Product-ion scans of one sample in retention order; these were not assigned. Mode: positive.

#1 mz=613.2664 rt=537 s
123.042 (16), 175.015 (16), 181.026 (66), 181.083 (10), 189.031 (41), 227.047 (53), 231.078 (11), 239.047 (21), 241.062 (17), 245.094 (80), 257.058 (22), 283.109 (128), 297.125 (26), 313.120 (999), 327.135 (31), 353.188 (17), 369.182 (297), 383.199 (17), 501.143 (82), 557.206 (806), 613.268 (361)

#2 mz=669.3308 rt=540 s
181.026 (180), 189.031 (27), 195.042 (27), 227.047 (27), 231.077 (14), 239.047 (10), 241.062 (14), 245.094 (76), 257.057 (17), 283.109 (120), 295.110 (11), 297.125 (16), 313.120 (311), 327.136 (14), 339.171 (29), 353.187 (27), 369.182 (999), 383.199 (31), 501.143 (40), 557.206 (570), 613.269 (963), 669.330 (426)

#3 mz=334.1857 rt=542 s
97.082 (234), 99.045 (109), 109.047 (166), 113.109 (135), 123.136 (126), 139.151 (56), 141.164 (121), 149.138 (94), 155.193 (65), 157.154 (231), 167.207 (78), 169.163 (191), 171.062 (259), 187.164 (60), 215.103 (114), 227.117 (69), 274.184 (229), 276.212 (95), 299.241 (74), 306.349 (76), 316.123 (569), 317.161 (999)

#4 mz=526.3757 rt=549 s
184.103 (267), 185.081 (82), 186.073 (24), 506.748 (43), 507.450 (999), 508.404 (478), 509.043 (16)

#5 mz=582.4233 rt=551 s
283.302 (207), 524.440 (529), 526.342 (20), 547.428 (11), 564.582 (65), 565.496 (999)

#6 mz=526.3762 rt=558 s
184.089 (240), 185.102 (89), 186.111 (44), 506.557 (43), 507.511 (561), 508.449 (999), 509.517 (35)

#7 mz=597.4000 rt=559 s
203.151 (20), 219.152 (999), 467.250 (13), 524.368 (49), 578.583 (21), 579.672 (112), 580.411 (144)

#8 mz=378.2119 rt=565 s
95.102 (225), 97.065 (259), 99.102 (475), 101.006 (290), 109.125 (94), 111.095 (224), 113.075 (310), 115.052 (508), 123.101 (261), 125.155 (137), 137.120 (99), 142.175 (110), 157.026 (395), 231.139 (121), 248.157 (234), 304.290 (106), 318.202 (182), 342.255 (147), 343.265 (236), 359.218 (163), 360.251 (749), 361.246 (999)

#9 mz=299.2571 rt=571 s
97.111 (38), 123.082 (51), 139.144 (33), 153.113 (33), 155.161 (53), 167.102 (35), 169.174 (44), 179.065 (32), 193.212 (52), 199.079 (490), 211.139 (148), 225.159 (67), 235.209 (37), 239.130 (187), 241.147 (81), 243.215 (53), 245.304 (72), 253.168 (310), 257.126 (64), 263.224 (362), 281.186 (999), 282.164 (46)

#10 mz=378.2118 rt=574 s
97.066 (378), 99.134 (645), 109.068 (114), 111.119 (233), 113.052 (334), 115.066 (367), 123.145 (216), 141.146 (223), 142.162 (133), 155.196 (128), 157.193 (423), 171.158 (114), 220.071 (115), 248.207 (391), 315.370 (115), 318.244 (273), 320.243 (113), 342.969 (271), 359.328 (366), 360.296 (951), 361.203 (887), 378.210 (999)

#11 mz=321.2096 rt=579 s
123.154 (77), 151.156 (41), 179.146 (39), 191.211 (52), 193.237 (66), 207.145 (55), 209.235 (47), 219.245 (42), 221.215 (44), 233.172 (124), 259.291 (38), 261.220 (184), 263.205 (148), 275.326 (94), 277.253 (90), 279.176 (110), 285.252 (186), 286.131 (39), 293.135 (46), 302.253 (44), 303.214 (999), 304.211 (118)

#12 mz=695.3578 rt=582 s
293.233 (131), 335.279 (133), 377.266 (145), 379.239 (136), 393.269 (159), 413.159 (156), 421.335 (209), 463.249 (164), 493.202 (219), 507.385 (244), 565.354 (433), 595.490 (196), 597.335 (180), 607.388 (284), 634.915 (262), 635.540 (307), 637.450 (491), 651.451 (131), 659.493 (164), 676.589 (200), 677.507 (999), 678.573 (173)

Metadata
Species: Homo sapiens
Acquired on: LTQ Velos ETD
Method: LC-MS/MS lipidomics positive mode
Clinical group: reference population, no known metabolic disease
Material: blood plasma
Dataset: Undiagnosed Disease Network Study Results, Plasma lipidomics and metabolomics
